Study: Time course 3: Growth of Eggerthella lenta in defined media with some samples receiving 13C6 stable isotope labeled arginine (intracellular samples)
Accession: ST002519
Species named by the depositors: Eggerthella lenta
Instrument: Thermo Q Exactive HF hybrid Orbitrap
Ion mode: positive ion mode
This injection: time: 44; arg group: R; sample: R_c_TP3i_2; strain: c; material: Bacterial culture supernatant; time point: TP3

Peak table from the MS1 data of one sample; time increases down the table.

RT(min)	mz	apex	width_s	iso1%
5.80	197.1686	8.2e4	3	-
5.80	74.0939	7.8e4	15	-
5.80	258.1271	7.5e4	80	-
5.80	214.2058	7.1e4	15	-
5.80	200.0743	5.4e4	13	-
5.80	239.1494	5.2e4	14	-
5.80	227.2196	4.7e4	38	-
5.80	139.9988	4.1e4	18	-
5.80	178.0354	4.0e4	7	-
5.80	99.0554	4.0e4	9	-
5.80	354.7695	3.8e4	34	-
5.80	195.1857	3.4e4	15	-
5.81	213.2073	8.3e4	7	-
5.81	214.1293	6.2e4	7	-
5.81	213.9755	5.1e4	45	-
5.81	294.1734	4.7e4	12	-
5.81	225.2050	4.7e4	5	-
5.81	89.1074	3.6e4	10	-
5.82	214.1199	8.2e4	13	-
5.82	106.0499	4.2e4	4	-
5.82	392.7925	3.8e4	25	-
5.83	214.1222	7.8e4	4	-
5.83	196.1495	5.0e4	9	-
5.83	74.0848	4.1e4	35	-
5.83	628.3832	4.0e4	10	-
5.85	214.1121	2.5e5	5	-
5.85	231.1270	5.0e4	8	-
5.87	60.0446	4.7e5	7	-
5.87	275.1428	5.6e4	9	-
5.87	214.0469	5.5e4	18	-
5.87	146.0272	4.2e4	60	-
5.87	446.2598	4.2e4	4	-
5.87	92.0370	3.9e5	30	-
5.87	231.1029	6.2e4	12	-
5.87	142.0977	3.8e4	27	-
5.87	196.1894	3.5e4	4	-
5.88	358.2075	1.2e5	5	-
5.88	150.0584	1.2e5	4	-
5.88	214.9776	9.3e4	11	-
5.88	402.2338	7.1e4	5	-
5.88	254.2233	6.5e4	14	-
5.88	233.1219	6.4e4	28	-
5.88	195.1233	6.2e4	19	-
5.88	324.1842	4.9e4	23	-
5.88	366.7981	4.0e4	8	-
5.89	235.1187	6.0e4	5	-
5.89	214.0409	3.7e4	5	-
5.90	214.0568	1.0e5	6	-
5.90	214.1327	6.8e4	4	-
5.90	196.2222	6.7e4	15	-
5.92	214.1156	1.5e5	16	-
5.92	214.0594	1.2e5	11	-
5.92	196.1560	9.3e4	7	-
5.92	197.1680	9.2e4	15	-
5.92	584.3572	7.1e4	18	-
5.92	159.0267	5.8e4	13	-
5.92	292.1758	4.5e4	3	-
5.92	314.1810	1.0e5	6	-
5.92	149.0234	4.4e4	60	-
5.95	98.5121	3.3e5	3	-
5.95	196.2181	5.3e4	6	-
5.95	60.0446	4.1e5	17	-
5.95	214.1444	2.6e5	10	-
5.95	213.9674	4.6e4	34	-
5.95	182.9950	4.3e4	13	-
5.96	78.0422	5.1e4	5	-
5.96	141.9667	4.8e4	3	-
5.97	214.1227	9.3e4	7	-
5.97	214.0531	8.4e4	7	-
5.97	172.1194	3.8e4	5	-
5.98	159.1493	7.4e4	12	-
5.98	194.1387	5.0e4	14	-
6.00	214.0704	3.6e5	7	-
6.00	142.0040	2.2e5	132	-
6.00	106.0500	4.7e4	12	-
6.00	223.0544	4.7e4	49	-
6.00	288.1962	4.0e4	4	-
6.00	88.0216	3.5e4	41	-
6.01	214.1495	2.9e5	9	-
6.01	218.0843	4.1e4	11	-
6.02	213.2128	1.4e5	10	-
6.02	214.9720	1.3e5	11	-
6.02	215.1047	1.3e5	35	-
6.02	198.1957	8.8e4	14	-
6.02	214.2041	5.5e4	15	-
6.02	159.0266	4.6e4	9	-
6.02	437.7966	3.8e4	19	-
6.03	77.0374	1.0e5	11	-
6.03	231.1298	6.8e4	12	-
6.04	140.9959	1.2e5	30	-
6.04	265.1774	9.5e4	17	-
6.04	214.0446	5.8e4	6	-
6.04	214.1262	4.9e4	3	-
6.04	213.9774	4.2e4	10	-
6.06	196.1596	2.0e5	52	-
6.06	128.1184	1.7e5	102	-
6.06	197.1684	8.5e4	9	-
6.06	196.1511	7.8e4	10	-
6.06	196.1898	4.4e4	6	-
6.07	107.0704	1.0e5	75	-
6.07	234.1152	6.7e4	27	-
6.07	343.2121	4.9e4	60	-
6.07	200.0744	4.7e4	20	-
6.07	133.0319	4.2e4	5	-
6.07	132.0657	3.4e4	47	-
6.08	150.0585	1.4e5	28	-
6.08	224.1283	1.3e5	4	-
6.08	74.0940	6.9e4	7	-
6.08	214.1191	6.3e4	3	-
6.08	196.2183	4.9e4	8	-
6.08	562.8451	3.8e4	10	-
6.09	90.0915	1.2e5	6	-
6.09	152.0475	7.6e4	69	-
6.09	208.1815	4.7e4	7	-
6.11	228.1052	8.1e4	160	-
6.11	158.0194	5.2e4	11	-
6.12	73.0761	2.2e5	28	-
6.13	214.0604	9.1e4	13	-
6.14	214.1088	3.6e5	11	-
6.14	362.7596	1.6e5	3	46
6.14	214.0286	1.4e5	9	-
6.14	214.2092	5.2e4	7	-
6.14	213.9739	4.7e4	16	-
6.15	256.8513	1.3e5	4	41
6.15	242.1760	7.1e4	3	-
6.15	196.1871	6.3e4	11	-
6.15	196.2215	6.0e4	18	-
6.16	384.7727	4.3e5	6	49
6.16	60.0559	4.2e5	36	-
6.16	140.0899	9.5e4	4	-
6.16	336.5680	5.5e4	3	-
6.17	214.1294	7.7e4	6	-
6.17	214.3111	4.1e4	22	-
6.18	351.2438	2.3e5	4	56
6.18	214.0672	2.2e5	6	-
6.18	526.3619	1.4e5	3	50
6.18	98.0714	1.1e5	8	-
6.18	314.8501	9.3e4	108	-
6.18	239.1494	4.7e4	12	-
6.20	221.1701	5.0e5	5	19
6.20	214.1469	3.0e5	21	-
6.20	214.1190	1.0e5	8	-
6.21	61.0529	2.6e5	3	-
6.21	198.1960	7.3e4	18	-
6.21	231.1301	6.7e4	15	-
6.21	233.1219	4.5e4	6	-
6.22	197.1679	9.0e4	11	-
6.22	445.6364	6.7e4	4	58
6.22	213.8660	3.9e4	8	-
6.22	106.0499	3.6e4	6	-
6.24	485.3589	1.1e5	3	-
6.24	158.0813	4.1e4	25	-
6.24	206.0668	3.5e4	11	-
6.25	214.1444	1.9e5	5	-
6.25	214.0532	7.5e4	9	-
6.25	159.0267	4.9e4	29	-
6.25	199.1572	4.8e4	3	-
6.25	215.0355	3.6e4	10	-
6.26	158.0349	4.1e4	9	-
6.27	196.1836	1.1e5	19	-
6.27	214.1262	8.2e4	9	-
6.27	196.1530	6.3e4	11	-
6.27	106.0499	4.3e4	5	-
6.28	90.0551	4.5e5	94	5
6.28	73.0761	2.9e5	4	-
6.28	125.1075	1.3e5	48	-
6.28	214.2043	4.8e4	8	-
6.28	228.2322	4.3e4	46	-
6.29	233.1220	5.4e4	76	-
6.29	156.1498	3.7e4	39	-
6.30	214.1305	7.0e4	10	-
6.31	198.1769	2.5e5	37	-
6.32	214.0353	2.5e5	19	-
6.32	214.1506	1.9e5	5	-
6.32	200.0743	5.3e4	7	-
6.33	214.0608	1.6e5	5	-
6.33	214.1225	1.2e5	11	-
6.33	196.1557	8.9e4	17	-
6.33	195.1233	5.4e4	12	-
6.33	214.1388	5.4e4	4	-
6.33	80.0496	3.7e4	33	-
6.33	209.0922	3.7e4	9	-
6.35	216.0810	9.9e4	7	-
6.35	213.2073	8.9e4	34	-
6.35	320.8841	4.0e4	67	-
6.36	70.0653	2.5e5	13	-
6.36	214.9776	8.7e4	20	-
6.36	136.0971	4.5e4	4	-
6.36	106.0498	4.4e4	5	-
6.36	298.1865	3.9e4	4	-
6.36	186.1962	3.9e4	18	-
6.37	90.0551	3.7e5	4	-
6.37	86.0601	1.3e5	8	-
6.37	270.1551	1.3e5	6	-
6.37	121.9663	9.2e4	16	-
6.37	196.2201	6.8e4	14	-
6.37	196.1495	4.5e4	15	-
6.37	371.3163	4.3e4	27	-
6.37	208.1699	3.5e4	23	-
6.38	253.1278	9.1e4	6	-
6.38	158.0348	5.2e4	5	-
6.38	118.0696	4.2e4	9	-
6.38	214.3114	3.9e4	4	-
6.39	216.0734	4.5e4	7	-
6.40	214.1089	3.4e5	14	-
6.40	86.0602	1.4e5	8	-
6.40	173.1284	1.0e5	5	-
6.40	198.1956	7.7e4	13	-
6.41	215.1046	1.1e5	13	-
6.41	214.1191	8.3e4	11	-
6.41	78.0422	4.6e4	4	-
6.41	152.0569	3.8e4	9	-
6.43	60.0565	3.2e5	2	-
6.43	214.0532	5.5e4	4	-
6.44	102.1279	3.0e5	10	-
6.44	116.1071	3.0e5	14	-
6.44	77.0374	7.9e4	4	-
6.44	214.1536	4.9e4	8	-
6.44	106.0496	4.6e4	4	-
6.44	239.1496	4.6e4	17	-
6.44	227.2196	3.7e4	15	-
6.44	179.0643	3.6e4	18	-
6.45	90.0551	3.9e5	6	-
6.45	106.0864	2.4e5	14	-
6.45	200.0744	4.6e4	24	-
6.45	142.0977	3.8e4	25	-
6.46	214.0335	3.2e5	12	-
6.46	196.1615	2.4e5	32	-
6.46	196.1198	5.8e4	11	-
6.46	206.0668	3.9e4	17	-
6.46	584.8599	3.4e4	6	-
6.49	214.1499	2.3e5	20	-
6.49	120.0657	2.0e5	50	-
6.49	150.0584	1.4e5	6	-
6.49	193.9300	6.3e4	25	-
6.49	118.0691	6.1e4	18	-
6.49	195.1234	4.3e4	5	-
6.49	188.1290	3.6e4	15	-
6.50	115.0867	4.5e5	104	-
6.50	128.1184	2.6e5	82	7
6.50	198.1769	2.6e5	3	-
6.50	197.1684	1.1e5	11	-
6.50	180.1018	9.5e4	4	-
6.50	196.1560	9.4e4	15	-
6.50	260.1511	6.6e4	109	-
6.50	158.1654	5.0e4	19	-
6.50	215.0769	4.7e4	11	-
6.51	145.1702	1.7e5	43	-
6.51	231.1030	7.3e4	52	-
6.51	64.0159	5.5e4	24	-
6.51	215.0353	3.9e4	23	-
6.51	145.1336	3.6e4	3	-
6.52	234.9563	4.8e4	39	-
6.52	106.0497	3.6e4	6	-
6.54	150.1126	5.4e5	5	8
6.54	198.1814	1.5e5	10	-
6.54	216.0808	9.6e4	10	-
6.54	198.1959	5.8e4	11	-
6.55	60.0446	2.6e5	4	-
6.55	95.0492	2.0e5	90	-
6.55	196.1804	1.6e5	30	-
6.55	215.1048	1.0e5	12	-
6.56	102.1278	2.8e5	6	-
6.56	146.1178	8.8e4	4	-
6.56	89.1073	4.5e4	13	-
6.57	76.0758	8.2e4	4	-
6.58	120.1036	2.1e5	31	-
6.58	131.9299	1.3e5	27	-
6.58	214.1394	4.5e4	6	-
6.58	74.1083	4.0e4	13	-
6.58	133.9271	3.6e4	41	-
6.58	209.0923	3.5e4	13	-
6.58	183.1498	3.5e4	22	-
6.59	75.0999	5.5e5	3	-
6.59	90.0551	3.8e5	8	-
6.59	70.0653	2.7e5	9	-
6.59	73.0762	2.5e5	18	-
6.59	150.0584	1.3e5	9	-
6.59	174.9534	7.5e4	30	-
6.59	74.1079	4.7e4	14	-
6.60	214.0513	7.9e4	11	-
6.60	184.9333	7.0e4	9	-
6.60	214.0408	5.3e4	11	-
6.60	196.9102	4.0e4	9	-
6.61	157.1086	1.1e5	3	-
6.61	197.1677	8.9e4	15	-
6.61	78.0422	4.4e4	7	-
6.61	138.1142	3.8e4	5	-
6.61	462.1472	3.6e4	59	-
6.62	60.0446	2.4e5	29	-
6.63	214.1122	1.9e5	12	-
6.63	214.1435	1.6e5	6	-
6.63	166.1075	3.5e4	9	-
6.65	214.0602	1.2e5	15	-
6.65	711.0709	1.0e5	4	-
6.65	713.0683	1.0e5	4	-
6.65	715.0655	8.3e4	4	-
6.65	196.1835	7.2e4	17	-
6.65	709.0743	4.9e4	4	-
6.66	360.2017	1.1e5	3	-
6.66	198.1959	6.1e4	11	-
6.66	717.0630	5.1e4	3	-
6.68	105.0449	1.5e5	49	-
6.68	196.1205	5.2e4	11	-
6.69	90.0551	3.3e5	4	-
6.69	214.1312	7.3e4	14	-
6.69	86.9087	6.2e4	4	-
6.69	186.9300	3.6e4	10	-
6.71	214.0298	2.7e5	17	-
6.71	70.0653	2.3e5	4	-
6.71	84.9114	1.6e5	4	-
6.71	210.1126	6.6e4	3	-
6.71	229.9066	5.6e4	11	-
6.71	239.1498	4.7e4	9	-
6.72	196.1561	9.1e4	4	-
6.72	78.0422	5.2e4	3	-
6.74	92.0370	2.2e5	14	-
6.75	145.1086	2.9e5	4	-
6.75	198.1770	2.4e5	14	-
6.75	95.0492	1.9e5	5	-
6.75	101.1074	1.6e5	60	-
6.75	106.0864	1.5e5	12	-
6.75	197.1683	7.2e4	8	-
6.75	308.8585	5.2e4	5	-
6.75	121.9663	4.7e4	5	-
6.76	90.0551	3.2e5	5	-
6.76	120.1036	2.2e5	5	-
6.76	131.9300	1.8e5	5	-
6.76	124.0871	1.7e5	35	-
6.76	105.9539	4.0e4	5	-
6.76	128.0820	3.7e4	10	-
6.76	310.8559	3.4e4	3	-
6.77	172.9566	3.0e5	6	-
6.77	100.1122	1.9e5	38	-
6.77	115.1231	1.0e5	60	-
6.77	216.0809	9.8e4	7	21
6.77	174.9534	8.4e4	6	-
6.77	103.9556	7.8e4	7	-
6.77	146.0926	6.0e4	6	-
6.77	318.8871	5.9e4	3	-
6.77	195.1233	5.0e4	17	-
6.77	219.0482	4.8e4	25	-
6.77	159.0267	4.2e4	10	-
6.77	122.0813	3.9e4	5	-
6.77	462.1472	3.7e4	9	-
6.77	215.1510	3.4e4	28	-
6.78	287.8891	4.5e4	3	-
6.78	118.0695	4.3e4	16	-
6.78	133.9270	4.1e4	5	-
6.79	214.2074	4.5e4	7	-
6.80	265.1118	7.9e4	3	-
6.80	197.1683	6.2e4	15	-
6.80	146.0601	4.8e4	3	-
6.81	90.0551	3.5e5	13	-
6.81	112.8958	2.6e5	2	-
6.81	203.2236	1.9e5	8	-
6.81	281.0094	1.8e5	2	-
6.81	215.1040	1.0e5	12	-
6.81	214.9774	8.4e4	6	-
6.81	114.8929	6.9e4	3	-
6.81	75.0935	6.2e4	26	-
6.81	171.1129	4.3e4	6	-
6.82	117.1388	1.1e5	33	-
6.82	352.8170	6.7e4	3	-
6.82	266.1519	5.7e4	15	-
6.82	206.0669	3.4e4	15	-
6.82	118.0888	3.4e4	5	-
6.83	409.9212	1.2e5	3	-
6.83	214.0498	5.6e4	5	-
6.84	103.0544	4.2e5	3	10
6.84	131.0493	1.3e5	3	-
6.84	149.0600	1.1e5	3	-
6.84	325.9597	9.0e4	3	-
6.84	107.0493	8.0e4	5	-
6.84	91.0543	7.8e4	5	-
6.84	77.0374	6.8e4	14	-
6.84	167.0834	6.7e4	3	-
6.84	493.8831	4.3e4	2	-
6.84	196.1519	3.8e4	7	-
6.85	292.8456	2.7e5	8	-
6.85	73.0762	2.3e5	16	-
6.85	374.8091	1.7e5	7	-
6.85	380.2184	1.3e5	4	26
6.85	247.0581	1.3e5	5	-
6.85	213.2075	8.7e4	5	-
6.85	156.0424	7.4e4	6	-
6.85	214.1263	6.2e4	3	-
6.85	710.6545	5.5e4	5	-
6.85	209.1022	5.4e4	4	-
6.85	189.0524	3.6e4	6	-
6.86	236.1408	1.1e5	6	-
6.86	712.6528	3.7e4	5	-
6.87	234.1259	3.7e5	6	16
6.87	208.8845	1.7e5	6	-
6.87	214.0637	7.9e4	6	-
6.87	201.0887	7.2e4	6	-
6.87	63.0104	4.4e4	6	-
6.87	796.6140	4.0e4	5	-
6.88	458.7705	2.3e5	7	-
6.88	542.7322	2.0e5	6	-
